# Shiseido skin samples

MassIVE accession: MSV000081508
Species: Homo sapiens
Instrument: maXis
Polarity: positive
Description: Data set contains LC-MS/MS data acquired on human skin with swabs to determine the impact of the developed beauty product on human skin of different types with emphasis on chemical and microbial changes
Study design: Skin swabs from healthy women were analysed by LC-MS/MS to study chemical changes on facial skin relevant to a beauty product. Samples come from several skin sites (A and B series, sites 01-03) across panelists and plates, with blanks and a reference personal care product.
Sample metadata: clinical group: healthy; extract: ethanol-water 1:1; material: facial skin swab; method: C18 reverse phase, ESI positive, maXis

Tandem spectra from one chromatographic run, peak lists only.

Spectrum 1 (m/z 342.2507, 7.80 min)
MZ	93.0691	105.0709	110.0947	194.9952	196.1364	211.1416	234.1912	246.2187	248.2052	249.1997	261.1967	278.2130	281.1333	290.2126	291.1911	302.2379	304.2571	308.2162	309.2193	310.2297	326.2299	327.2003	334.2302	340.3293	340.3956	342.2542
Relative	10.41	17.15	12.25	12.40	13.94	12.87	10.11	11.64	12.56	15.00	9.03	15.16	11.94	8.58	11.03	3.37	6.89	21.59	10.41	5.67	3.22	8.12	7.50	9.50	9.95	100.00

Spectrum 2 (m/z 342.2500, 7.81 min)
MZ	99.0816	119.0834	145.0854	154.1232	192.1657	197.1326	210.0971	210.9236	240.2249	264.9175	267.0460	278.2330	279.2132	302.8276	308.2143	322.8509	327.2056	340.3909	342.2466
Relative	35.35	12.50	24.28	33.20	7.14	11.07	6.43	6.43	16.78	26.78	17.86	15.71	37.87	22.85	62.50	37.50	27.86	20.36	100.00

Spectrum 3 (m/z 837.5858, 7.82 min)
MZ	163.9107	260.1833	275.0227	284.8060	306.1732	332.1911	344.8010	368.3591	408.9070	411.2625	413.8915	466.1422	493.2618	554.7188	563.9642	564.7766	662.4702	675.9713	678.7504	680.5044	701.4471	720.5118	746.7914	833.6466	835.3291	835.5665	836.0392	837.5934
Relative	8.97	5.19	9.85	5.89	5.45	4.22	6.51	7.12	6.95	5.01	7.48	4.57	8.09	4.22	5.89	4.75	5.72	5.54	5.19	4.31	4.40	4.31	5.98	5.54	4.31	29.20	14.95	100.00

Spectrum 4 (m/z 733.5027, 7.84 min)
MZ	115.0779	172.1102	240.1711	314.2846	323.2176	331.1705	352.2826	354.3400	374.9811	385.2696	387.8722	388.7995	409.8350	421.2382	457.2423	494.7501	528.3539	542.6560	560.3499	577.6521	622.7069	628.7084	688.4891	697.1285	700.3759	730.4877	731.4930	733.5054
Relative	2.69	2.29	4.28	2.73	3.40	2.42	1.92	1.89	2.09	1.95	3.74	1.92	2.49	2.32	3.07	2.56	2.02	3.34	3.16	3.07	2.80	2.09	2.29	2.42	3.23	2.12	31.86	100.00

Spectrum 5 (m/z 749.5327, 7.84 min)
MZ	134.0864	137.1361	158.9702	177.1033	240.0441	294.1268	327.0525	334.2693	388.2907	427.2597	496.7353	512.7570	531.3531	556.3087	574.8872	609.5228	633.1675	651.6815	666.6940	668.3941	699.3580	703.2839	707.4805	745.5211	746.5009	746.5573	747.5204	749.5380
Relative	1.35	1.97	1.30	1.41	1.47	2.11	0.85	1.43	1.10	1.26	1.43	1.59	1.57	1.30	1.32	2.11	1.04	1.24	1.10	1.35	1.04	0.95	0.91	0.95	3.91	0.89	10.71	100.00

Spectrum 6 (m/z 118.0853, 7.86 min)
MZ	100.0227	118.0859
Relative	7.06	100.00

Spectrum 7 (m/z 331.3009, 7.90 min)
MZ	212.2422	256.8787	263.1321	265.9772	290.1273	307.1122	310.8933	313.2979	329.2876	331.3030
Relative	14.95	11.85	8.76	17.00	9.28	16.49	18.30	24.49	33.50	100.00

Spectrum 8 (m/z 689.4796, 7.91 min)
MZ	81.0383	92.0770	171.1394	177.0961	208.9809	233.1917	253.2100	317.1554	325.2107	367.3665	381.1559	395.2268	413.0992	435.1954	513.7595	520.4390	550.6557	562.3827	585.3880	591.6584	649.4478	654.7496	667.3802	669.3240	680.7994	685.0973	687.4727	689.4822
Relative	7.65	2.98	9.73	5.07	4.17	6.85	8.64	6.16	7.84	5.36	7.25	6.65	7.05	7.15	9.44	5.76	8.24	8.24	4.77	7.05	4.07	5.56	5.26	6.75	3.08	9.53	22.14	100.00

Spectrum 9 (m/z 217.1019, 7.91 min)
MZ	125.9828	217.1006
Relative	7.76	100.00

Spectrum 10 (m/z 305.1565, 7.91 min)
MZ	107.0648	154.8391	188.9693	216.8931	230.8869	239.1153	250.8510	263.8821	265.1146	281.8952	305.1573
Relative	9.19	2.33	8.02	9.31	9.06	13.06	9.96	5.82	8.02	18.63	100.00

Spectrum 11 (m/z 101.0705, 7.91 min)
MZ	101.0709
Relative	100.00

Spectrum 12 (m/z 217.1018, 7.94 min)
MZ	158.0954	217.1047
Relative	11.22	100.00

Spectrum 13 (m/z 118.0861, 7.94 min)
MZ	116.9660	118.0874	118.1463
Relative	7.69	100.00	2.71

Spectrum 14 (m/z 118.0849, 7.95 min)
MZ	118.0330	118.0870
Relative	13.68	100.00

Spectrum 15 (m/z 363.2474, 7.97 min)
MZ	127.1079	226.9517	246.8919	251.1215	252.2046	361.2680	363.2516
Relative	11.01	11.65	13.16	7.85	3.54	7.09	100.00

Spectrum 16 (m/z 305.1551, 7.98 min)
MZ	113.0586	184.8837	194.8006	218.9167	248.8985	256.9203	305.1575
Relative	14.44	9.50	1.48	5.43	3.21	10.99	100.00

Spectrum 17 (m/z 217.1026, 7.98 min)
MZ	153.9354	175.9825
Relative	83.55	100.00

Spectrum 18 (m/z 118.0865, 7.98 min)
MZ	117.9586	118.0861
Relative	11.98	100.00

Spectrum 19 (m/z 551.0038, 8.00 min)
MZ	87.0468	115.9913	133.0878	133.9742	144.0269	226.9953	237.9408	265.2282	328.9640	421.2328	424.2054	434.8876	442.4668	451.9878	454.9490	458.7409	470.2163	473.7649	523.9486	526.4828	527.9966	528.4911	536.9915	537.0152	539.4977	540.0012	547.5156	549.3564
Relative	56.93	47.22	59.03	71.53	45.83	52.78	61.82	45.83	48.61	44.43	66.65	54.15	38.18	39.58	60.40	45.14	38.18	86.82	53.47	52.10	54.15	54.88	70.85	100.00	58.35	47.22	46.53	45.14

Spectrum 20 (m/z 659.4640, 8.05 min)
MZ	80.9438	177.1184	185.1312	229.1428	269.1785	311.2941	324.9092	331.1923	353.2858	383.2020	401.2096	446.7639	470.3501	544.0505	596.8047	613.5545	613.5906	638.4399	639.4465	642.5155	648.4387	656.4371	656.5106	657.4395	659.4697
Relative	3.65	2.00	3.83	4.54	5.30	4.71	4.36	5.30	2.89	4.54	7.25	2.77	3.42	3.59	2.30	2.89	2.65	3.24	4.89	3.24	1.30	3.48	3.77	5.07	100.00

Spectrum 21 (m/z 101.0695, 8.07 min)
MZ	100.0711	101.0694
Relative	14.03	100.00

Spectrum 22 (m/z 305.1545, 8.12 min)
MZ	119.9929	158.9753	245.8754	246.8867	249.2198	252.0635	263.9085	285.9077	305.1557
Relative	2.41	3.99	3.44	3.78	3.30	4.61	4.06	2.68	100.00

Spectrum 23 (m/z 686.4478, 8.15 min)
MZ	131.0653	133.0862	177.1105	232.1286	235.2078	243.2108	265.1527	267.1884	275.2032	276.1678	285.0948	297.3216	335.2748	358.7627	377.2118	385.3613	386.7796	421.2544	431.2045	443.2850	548.6428	560.3480	652.6305	675.9745	683.9640	684.4677	684.5125	686.4495
Relative	2.05	5.60	2.08	2.49	2.38	3.14	2.08	2.02	2.29	2.52	2.23	2.20	2.40	3.78	3.55	2.90	2.05	2.64	2.20	2.14	3.64	3.26	2.14	2.64	5.22	6.25	4.28	100.00

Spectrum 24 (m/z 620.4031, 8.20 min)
MZ	133.0844	141.1574	175.1003	177.1063	245.0968	253.2825	283.1765	301.1585	331.1638	337.3101	353.2915	370.2521	378.2946	402.2986	419.2316	464.7874	477.8385	478.2278	537.8961	558.0170	567.2917	609.4227	617.9195	617.9511	618.1901	618.4079	618.4998	620.4057
Relative	7.78	3.57	4.61	3.17	3.07	3.52	6.30	5.75	3.57	3.62	3.32	3.22	3.57	3.17	4.41	3.32	5.16	5.06	4.56	5.70	3.92	8.58	3.47	6.99	3.47	5.95	4.02	100.00

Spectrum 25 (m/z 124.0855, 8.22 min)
MZ	107.0586	124.0864
Relative	3.02	100.00

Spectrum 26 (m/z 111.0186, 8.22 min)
MZ	88.0037	98.9647	101.0112
Relative	94.01	100.00	93.01

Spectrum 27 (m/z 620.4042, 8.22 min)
MZ	113.1340	115.9617	119.0886	133.0827	204.9987	221.1430	227.9314	247.9438	255.2362	286.1541	297.3081	309.2251	332.9402	347.7492	370.2797	429.0759	435.2241	534.0269	588.4293	609.4078	609.9084	611.1656	617.9273	618.0228	618.2924	618.4261	618.4539	620.4101
Relative	4.10	3.82	4.43	4.01	3.63	5.82	3.21	3.54	6.15	5.26	4.33	3.77	3.59	4.05	3.35	4.84	3.73	4.28	3.91	5.50	3.54	4.80	12.81	3.40	3.45	8.62	7.92	100.00

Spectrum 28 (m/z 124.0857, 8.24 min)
MZ	107.0643	124.0862
Relative	2.07	100.00

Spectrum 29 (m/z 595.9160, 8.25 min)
MZ	153.1339	178.1161	222.1418	225.1403	233.1955	284.1739	287.1693	310.2971	317.1743	338.3161	400.7918	421.2397	425.3229	425.7353	450.2698	548.6284	569.3067	577.0353	587.9373
Relative	83.64	59.47	49.15	40.53	69.82	55.18	50.00	35.35	75.88	82.76	100.00	96.53	61.23	35.35	73.29	48.27	71.53	24.13	68.12

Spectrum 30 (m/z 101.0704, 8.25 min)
MZ	100.5102	101.0712
Relative	22.75	100.00

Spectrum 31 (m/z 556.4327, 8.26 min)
MZ	109.1009	117.0916	135.1156	187.1457	199.1239	205.1625	220.1631	236.2024	275.8118	286.2464	308.2206	308.8370	309.2354	316.8542	334.2721	338.2264	344.8419	450.1102	499.9480	511.6920	548.3325	553.4102	553.8526	554.1115	554.1849	554.3702	554.8762	556.4368
Relative	3.12	2.18	2.42	2.24	3.59	4.21	1.97	2.00	2.42	1.90	12.78	2.81	4.55	1.66	8.60	4.24	1.66	2.08	1.77	2.21	2.52	1.87	1.95	1.72	1.87	43.21	20.90	100.00

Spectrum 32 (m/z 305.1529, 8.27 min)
MZ	237.8799	250.1317	260.0941	264.8979	296.8455	303.1802
Relative	78.79	80.05	86.31	98.79	100.00	88.79

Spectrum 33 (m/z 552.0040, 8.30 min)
MZ	95.0155	121.1033	125.0348	142.0866	174.9525	177.1088	180.9905	299.9089	308.2141	371.0948	383.1766	402.7380	403.2072	406.2401	423.7494	455.1032	469.3533	485.7305	498.4774	505.0559	526.4731	528.0074	528.4986	538.0045	539.0032	539.5075	541.4767	549.4183
Relative	47.22	60.25	39.75	80.76	36.65	46.58	45.97	54.05	27.95	30.44	38.50	52.78	31.05	60.89	54.05	70.80	37.89	58.98	42.24	62.11	33.54	39.75	36.65	100.00	40.99	55.91	47.83	43.48

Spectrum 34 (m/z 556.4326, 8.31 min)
MZ	93.0695	95.0823	96.0913	104.0685	106.0749	110.0575	111.0825	142.0823	187.1545	196.1290	199.1504	234.1800	240.1564	260.2332	261.2369	278.2139	292.2245	308.2191	309.2197	310.2233	334.2743	335.2715	336.2797	338.2316	364.2843	442.0031	553.4005	556.4340
Relative	1.28	0.69	0.81	1.26	0.83	0.75	0.87	0.73	0.87	0.99	0.96	2.02	1.96	1.27	1.01	0.93	0.98	10.18	2.35	0.88	5.46	1.79	1.17	1.31	1.51	0.71	1.01	100.00

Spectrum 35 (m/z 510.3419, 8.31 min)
MZ	89.0610	210.1116	254.1420	293.1219	331.1703	341.3541	341.8097	355.2586	421.2895	434.6818	481.2661	483.3579	508.3694	510.3391
Relative	16.03	5.65	14.50	9.77	12.67	30.22	9.01	11.30	11.91	10.53	6.87	10.99	22.60	100.00

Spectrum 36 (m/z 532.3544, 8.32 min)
MZ	140.0677	184.8872	186.8888	251.1312	254.1324	263.1813	329.2292	338.1302	347.7881	389.2966	415.2963	421.2347	494.7163	529.4199	530.3763
Relative	60.19	100.00	69.91	64.08	11.65	58.25	52.42	46.59	66.97	47.56	47.56	56.30	44.64	59.19	23.29

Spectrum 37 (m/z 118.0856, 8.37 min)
MZ	117.0725	117.9566	118.0870	118.1182
Relative	13.78	12.70	100.00	12.26

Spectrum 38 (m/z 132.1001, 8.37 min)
MZ	86.0951	111.0243	118.9641	132.1006
Relative	58.35	60.40	50.54	100.00

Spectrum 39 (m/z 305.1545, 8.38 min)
MZ	90.9771	162.9043	176.9748	217.8808	230.8967	234.8824	263.8896	264.9035	268.8535	280.8977	281.8952	289.1686	305.1564
Relative	4.65	9.83	6.90	6.57	4.98	4.78	5.18	3.32	5.38	4.32	2.46	5.05	100.00

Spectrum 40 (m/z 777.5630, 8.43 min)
MZ	171.0594	203.1308	283.2610	284.8128	312.7899	337.1614	408.2600	444.0667	453.7878	459.2464	460.6989	463.2618	486.3353	516.6873	535.7917	543.2847	564.3664	573.3824	573.7382	599.7007	674.6263	676.4825	740.7059	774.5683	774.8642	775.0577	775.5599	777.5690
Relative	3.99	7.05	4.78	3.99	4.15	5.48	5.40	5.33	6.19	4.54	4.23	4.86	5.56	5.09	6.66	4.07	5.33	6.34	5.01	4.54	4.07	4.86	5.09	5.01	6.34	6.42	4.70	100.00

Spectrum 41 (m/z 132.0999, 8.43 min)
MZ	86.0939	111.0211	115.9930	124.9668	132.1016
Relative	41.65	21.89	13.67	26.44	100.00

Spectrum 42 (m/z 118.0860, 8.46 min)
MZ	118.0850
Relative	100.00

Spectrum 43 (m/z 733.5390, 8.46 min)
MZ	104.0785	133.0887	164.0964	173.0327	281.2393	289.0934	310.1936	310.2802	341.0435	416.4202	425.3196	432.4077	460.2911	476.6925	479.7474	484.3596	488.2833	546.6390	600.9008	615.4139	616.7119	681.0742	682.6691	719.7437	723.7468	730.4202	731.5076	733.5409
Relative	18.53	11.51	14.39	10.61	16.00	10.43	12.05	21.58	12.05	12.23	11.69	16.72	10.43	13.31	11.69	15.28	12.23	14.93	9.71	12.05	12.95	14.03	11.51	13.49	13.67	17.09	9.35	100.00

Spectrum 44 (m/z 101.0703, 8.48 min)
MZ	101.0683
Relative	100.00

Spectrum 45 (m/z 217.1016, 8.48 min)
MZ	80.9689	217.1033
Relative	4.28	100.00

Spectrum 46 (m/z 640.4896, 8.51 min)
MZ	108.0513	121.0641	133.0847	149.0033	191.1077	249.9426	267.2175	284.2667	284.8132	321.2100	333.9697	334.2684	347.2069	392.2843	410.3026	423.2673	426.7441	428.6679	437.2081	446.7115	486.3587	547.6425	568.9836	577.4691	610.7509	637.3981	638.5070	638.5497
Relative	29.77	77.87	80.12	9.16	54.19	51.16	43.49	45.05	49.60	38.94	31.29	58.79	19.09	100.00	71.76	19.85	46.57	63.34	62.58	38.94	51.92	36.64	54.95	36.64	51.16	85.47	40.46	28.24

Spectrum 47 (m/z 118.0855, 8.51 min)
MZ	100.0740	118.0844
Relative	18.97	100.00

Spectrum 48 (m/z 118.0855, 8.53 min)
MZ	118.0877	118.2884
Relative	100.00	5.55

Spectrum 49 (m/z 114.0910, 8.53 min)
MZ	114.0385	114.0907
Relative	20.46	100.00

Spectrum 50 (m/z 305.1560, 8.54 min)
MZ	122.9855	164.9063	171.9711	200.1088	223.1160	251.0838	262.8934	263.8836	264.8943	266.1469	270.1826	281.8998	281.9456	286.8040	288.1526	303.1392	303.1880	305.1564
Relative	1.10	3.30	0.92	4.04	4.77	5.99	5.26	5.14	5.08	2.26	4.65	11.74	1.77	2.02	3.73	4.46	3.55	100.00

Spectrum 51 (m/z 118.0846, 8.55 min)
MZ	100.0367	100.0761	118.0851
Relative	16.19	14.21	100.00
